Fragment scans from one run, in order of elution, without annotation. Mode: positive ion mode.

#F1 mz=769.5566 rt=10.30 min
Mass,Intensity
146.9804,10
164.0072,16
184.0710,100
260.1634,49
307.0822,10
339.1386,10
480.5062,11
626.5102,10
627.5386,14
628.5325,12

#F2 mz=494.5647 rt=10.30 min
Mass,Intensity
187.0361,48
254.2831,29
255.2881,28
312.3260,25
429.3331,17
453.3273,16
478.5383,14
492.3776,32
492.5571,15
494.5688,100

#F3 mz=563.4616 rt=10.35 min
Mass,Intensity
282.3111,52
501.3850,18
503.4459,16
504.4303,16
518.4159,20
520.5802,100
521.5848,15
561.4065,25
561.5814,23
563.4651,56

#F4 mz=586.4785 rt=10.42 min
Mass,Intensity
165.0894,8
324.3266,10
375.3759,8
426.3520,8
531.4728,8
544.4567,8
583.5992,8
584.5476,9
584.6154,9
586.4771,100

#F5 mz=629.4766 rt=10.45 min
Mass,Intensity
124.0864,15
154.0951,9
251.0372,9
317.2097,15
345.2551,9
375.2347,10
509.5663,10
627.5474,17
627.5918,9
629.4780,100

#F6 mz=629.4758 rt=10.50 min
Mass,Intensity
149.0853,9
255.1201,6
286.3109,8
317.2132,11
335.3068,6
337.2754,6
339.3010,7
373.2330,10
453.3578,7
629.4752,100

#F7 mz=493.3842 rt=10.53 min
Mass,Intensity
256.2644,18
269.1359,45
270.1294,21
312.3247,24
381.2601,100
382.2618,29
449.3781,18
490.5253,22
491.2925,26
493.3876,70

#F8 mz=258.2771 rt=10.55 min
Mass,Intensity
118.0402,6
146.0590,8
147.0645,17
162.0501,6
175.0611,100
176.0652,17
188.0707,18
189.0747,11
200.1062,6
202.0898,6

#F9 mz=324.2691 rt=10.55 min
Mass,Intensity
95.0808,6
99.0157,10
112.0241,8
130.1542,7
168.0844,7
173.0953,7
209.1791,7
240.1152,6
296.2882,7
324.2692,100

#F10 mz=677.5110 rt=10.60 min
Mass,Intensity
135.0829,12
184.0685,23
537.4871,37
538.4882,26
674.6077,21
674.6543,15
675.4702,27
675.5061,43
675.5992,26
677.5116,100

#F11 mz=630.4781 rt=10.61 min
Mass,Intensity
110.0740,30
121.0987,32
144.0791,32
168.0742,33
264.2654,42
286.3104,34
317.2060,93
373.2360,52
628.6148,35
630.4716,100

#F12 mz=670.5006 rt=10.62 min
Mass,Intensity
308.2570,10
309.2548,8
341.3038,6
558.3797,14
629.3707,45
630.3792,15
631.3883,8
667.6074,10
668.5894,7
670.5005,100

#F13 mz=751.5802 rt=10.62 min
Mass,Intensity
184.0714,24
274.1368,9
284.1280,10
320.1475,100
321.1497,26
322.1516,11
338.1590,14
361.2713,12
748.5175,12
749.5358,9

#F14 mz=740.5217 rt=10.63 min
Mass,Intensity
120.9656,8
164.0080,39
184.0708,14
251.0850,12
260.1627,100
261.1695,15
308.1521,14
480.5110,21
575.4289,10
740.5206,11

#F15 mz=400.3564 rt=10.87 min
Mass,Intensity
104.0705,11
172.1281,8
177.1283,9
187.1533,8
255.0501,9
311.1084,12
327.2382,9
344.7051,10
385.3439,10
400.3584,100

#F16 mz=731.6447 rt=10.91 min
Mass,Intensity
104.1066,8
139.1068,7
183.2139,11
184.0714,100
185.0731,7
337.2703,9
339.2892,19
392.3036,7
729.6031,12
731.6498,28

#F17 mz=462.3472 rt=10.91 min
Mass,Intensity
107.0869,25
113.1355,20
119.0855,22
149.0482,23
157.0974,23
173.1317,21
266.2852,25
310.2838,23
391.1869,32
462.3447,100

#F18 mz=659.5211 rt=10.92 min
Mass,Intensity
264.2671,41
264.2914,11
275.1299,10
300.2885,10
319.2209,15
355.2627,10
375.2460,11
549.3495,13
657.5078,100
659.5236,66

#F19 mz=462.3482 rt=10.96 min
Mass,Intensity
121.1009,31
166.1496,30
203.1824,33
207.1660,29
242.2764,48
266.2859,100
305.2836,29
403.3199,33
444.4659,32
462.3478,78

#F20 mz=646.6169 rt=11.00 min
Mass,Intensity
250.2472,22
252.2620,30
262.2548,39
264.2658,100
282.2755,17
292.2644,14
576.4911,15
643.4794,14
643.5638,14
644.5973,15

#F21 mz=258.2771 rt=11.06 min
Mass,Intensity
120.0791,5
131.0759,5
146.0599,11
147.0646,22
175.0610,100
176.0676,6
188.0700,12
190.0791,5
202.0841,7
215.0972,5

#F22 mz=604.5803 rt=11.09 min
Mass,Intensity
95.0867,25
155.1776,25
361.3218,21
466.5292,26
545.3817,46
545.4423,28
557.4888,20
601.5904,25
602.4537,26
604.5789,100

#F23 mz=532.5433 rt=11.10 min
Mass,Intensity
109.1021,16
256.9517,15
284.2922,16
321.2133,16
485.3909,17
529.5035,17
529.5598,19
530.4777,25
530.5165,19
532.5474,100

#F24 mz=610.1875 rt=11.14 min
Mass,Intensity
149.0432,22
221.0853,24
239.0926,32
285.0117,19
299.0645,16
300.0583,14
355.0705,100
356.0721,25
357.0684,18
607.5374,17

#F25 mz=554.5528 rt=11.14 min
Mass,Intensity
254.2835,36
264.2690,47
270.2775,36
282.3165,61
311.2936,40
492.5471,52
493.5555,38
551.6268,35
552.6136,35
554.5526,100

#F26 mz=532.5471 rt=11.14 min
Mass,Intensity
124.0903,16
284.3338,14
306.3137,14
336.3459,14
485.3494,14
499.5036,20
529.4512,18
529.5496,54
530.5289,16
532.5494,100

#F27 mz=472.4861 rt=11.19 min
Mass,Intensity
98.0971,9
105.0695,11
109.0999,8
119.0849,8
242.1339,9
359.3315,8
469.5446,17
470.3833,10
470.5410,17
472.4850,100

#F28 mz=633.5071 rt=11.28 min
Mass,Intensity
97.0779,13
149.1308,14
207.2084,13
264.2665,19
510.5487,15
562.5233,16
631.4884,22
631.5670,19
631.6030,32
633.5043,100

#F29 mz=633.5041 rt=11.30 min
Mass,Intensity
125.0813,17
263.2421,15
321.2440,17
337.2754,16
377.6893,17
457.3646,16
562.5193,18
631.4883,18
631.5974,17
633.5024,100

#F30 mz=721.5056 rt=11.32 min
Mass,Intensity
184.0707,56
361.2703,38
551.3239,32
577.5176,55
607.3949,54
663.4489,60
664.4612,50
685.4382,100
719.4796,29
719.8215,32

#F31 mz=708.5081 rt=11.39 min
Mass,Intensity
184.0744,19
495.2592,24
551.3218,62
552.3304,19
607.3878,97
608.3907,56
639.4844,26
663.4500,100
664.4540,48
705.5206,25

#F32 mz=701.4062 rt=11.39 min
Mass,Intensity
164.0073,16
181.0530,10
184.0704,100
235.0567,9
253.0688,12
264.2677,8
350.1593,10
563.5102,13
589.4993,8
701.4069,69

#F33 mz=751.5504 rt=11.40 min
Mass,Intensity
184.0721,58
305.2962,14
361.2699,24
551.3246,25
606.5601,16
607.3802,75
608.4011,20
663.4509,69
685.4339,100
686.4377,20

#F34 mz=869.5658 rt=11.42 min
Mass,Intensity
124.0836,8
150.0621,10
151.0683,7
165.1109,12
203.1246,7
204.1159,7
204.1499,7
207.1223,100
208.1070,32
209.1041,34

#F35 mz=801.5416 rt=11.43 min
Mass,Intensity
135.0935,20
136.0187,20
136.0843,57
136.1076,33
137.0769,16
137.1064,94
138.1006,100
139.0941,43
139.1200,27
140.0799,31

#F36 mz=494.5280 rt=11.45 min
Mass,Intensity
123.0355,16
242.2792,14
268.2905,11
272.2875,24
393.2419,13
412.9572,13
491.2942,13
492.5482,100
492.5949,17
494.5333,77

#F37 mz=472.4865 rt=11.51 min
Mass,Intensity
116.0704,12
135.1176,13
255.2841,19
461.8282,13
469.5323,13
470.3784,87
470.4386,14
470.5140,16
470.5490,26
472.4867,100

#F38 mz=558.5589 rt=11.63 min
Mass,Intensity
293.1759,12
331.3065,11
460.4274,11
499.4539,10
516.5173,10
539.5273,10
555.5145,12
555.5496,10
556.5762,30
558.5621,100

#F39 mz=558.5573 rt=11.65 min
Mass,Intensity
176.0580,10
206.2024,11
207.1341,9
261.2136,9
359.1863,9
366.3863,13
438.4921,9
516.5199,11
556.4661,12
558.5560,100

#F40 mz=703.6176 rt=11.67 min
Mass,Intensity
161.1376,14
166.0947,43
184.0718,100
259.2196,15
350.1594,21
563.5168,17
643.6083,16
701.5559,25
701.5978,39
703.6205,37

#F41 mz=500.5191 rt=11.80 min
Mass,Intensity
138.9970,17
240.2759,16
255.2786,20
285.1446,17
313.2121,18
443.4314,17
467.1364,23
497.5392,17
498.5461,18
500.5162,100

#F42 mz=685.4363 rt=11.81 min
Mass,Intensity
152.0840,25
187.0771,16
239.0930,24
257.2231,15
310.9225,15
357.0638,22
619.5261,67
620.5210,16
683.6244,17
685.4357,100

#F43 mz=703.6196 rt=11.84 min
Mass,Intensity
119.0492,9
132.1009,8
166.0972,15
167.0973,15
175.1550,8
184.0710,100
253.1395,13
522.6246,8
701.5043,10
703.6245,39

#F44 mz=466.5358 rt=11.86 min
Mass,Intensity
112.1142,3
123.0452,2
240.2685,3
242.2847,6
252.2725,2
254.2860,4
410.4393,2
450.5067,2
464.5192,3
466.5356,100

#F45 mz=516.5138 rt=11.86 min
Mass,Intensity
119.0821,17
120.9877,15
153.0930,14
192.0730,15
254.2460,17
513.4368,22
513.5733,46
514.4752,19
514.5350,100
516.5104,39

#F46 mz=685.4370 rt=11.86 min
Mass,Intensity
225.0434,46
239.0966,68
355.0703,100
356.0621,55
357.0641,45
359.0266,69
429.0890,97
430.0878,68
431.0854,48
685.4381,62

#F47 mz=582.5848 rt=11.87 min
Mass,Intensity
252.2712,29
254.2821,56
264.2634,37
282.2759,37
298.3095,35
311.2933,75
494.5286,36
520.5856,32
521.5853,48
582.5918,100

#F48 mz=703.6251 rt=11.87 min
Mass,Intensity
152.1499,13
166.0958,31
184.0730,100
339.2875,14
563.5036,11
701.4584,12
701.5714,19
701.5912,22
701.6062,15
703.6187,33

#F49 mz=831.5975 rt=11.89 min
Mass,Intensity
118.0837,14
124.0900,14
166.0946,24
184.0723,72
307.1345,16
816.5522,22
828.7003,18
829.6396,18
829.7178,19
831.5963,100

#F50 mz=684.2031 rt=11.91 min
Mass,Intensity
221.0826,42
239.0935,54
341.0186,36
355.0683,100
359.0255,81
361.0218,37
429.0886,100
431.0854,38
615.4964,67
616.4935,35

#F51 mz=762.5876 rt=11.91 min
Mass,Intensity
184.0715,100
185.0761,16
227.1181,5
494.5597,12
590.5536,5
759.6730,7
760.5848,7
760.6862,15
760.8152,5
762.5910,25

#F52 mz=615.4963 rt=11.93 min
Mass,Intensity
111.1177,17
180.1039,16
198.0916,21
244.1712,16
281.0407,15
335.1792,17
569.5373,19
612.5668,23
612.6448,16
615.4948,100

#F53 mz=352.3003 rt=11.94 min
Mass,Intensity
107.0852,14
121.1032,15
138.9924,12
147.1159,17
152.1444,12
216.1222,14
231.1326,13
249.1196,13
291.2700,12
352.2996,100

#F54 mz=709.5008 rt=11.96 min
Mass,Intensity
97.1017,15
118.0880,17
161.1250,15
164.0093,14
302.1795,17
565.5355,15
641.5104,100
642.5144,52
643.5095,35
706.6588,16

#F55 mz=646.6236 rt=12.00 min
Mass,Intensity
155.1401,15
252.2658,26
264.2660,100
264.3326,16
282.2762,56
299.2550,18
631.6044,18
643.5060,27
644.5993,27
646.6276,73

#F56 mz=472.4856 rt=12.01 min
Mass,Intensity
184.0759,12
205.1872,15
286.3163,14
289.1455,13
433.2621,16
443.2038,15
454.4018,15
470.4146,12
470.5208,24
472.4818,100

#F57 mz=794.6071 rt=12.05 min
Mass,Intensity
71.0270,19
184.0717,31
219.1243,20
260.1594,100
494.5643,28
536.5912,17
605.6230,17
618.5875,17
653.5746,21
794.6051,26

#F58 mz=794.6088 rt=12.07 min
Mass,Intensity
184.0699,36
260.1623,100
261.1638,30
494.5620,35
495.5575,22
501.5525,12
510.5624,15
536.5682,30
655.5485,14
794.6156,32

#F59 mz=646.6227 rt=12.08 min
Mass,Intensity
124.0874,18
251.1751,13
264.2655,100
265.2709,11
282.2765,21
292.2958,13
585.8522,12
644.5668,25
644.6035,19
646.6231,27

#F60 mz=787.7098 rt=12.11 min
Mass,Intensity
124.0831,11
184.0708,100
185.0763,15
222.9521,7
232.0973,7
354.9177,6
644.6318,7
662.5974,6
725.5076,9
785.6622,7

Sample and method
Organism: Homo sapiens
Instrument: maXis
Study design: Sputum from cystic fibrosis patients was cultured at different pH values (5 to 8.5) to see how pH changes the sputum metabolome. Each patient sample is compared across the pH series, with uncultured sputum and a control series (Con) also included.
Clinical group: cystic fibrosis
Dose: pH 7.5
Material: cystic fibrosis sputum
Treatment: culture in medium at set pH
Data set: WinCF pH Experiment Dec 2015
Repository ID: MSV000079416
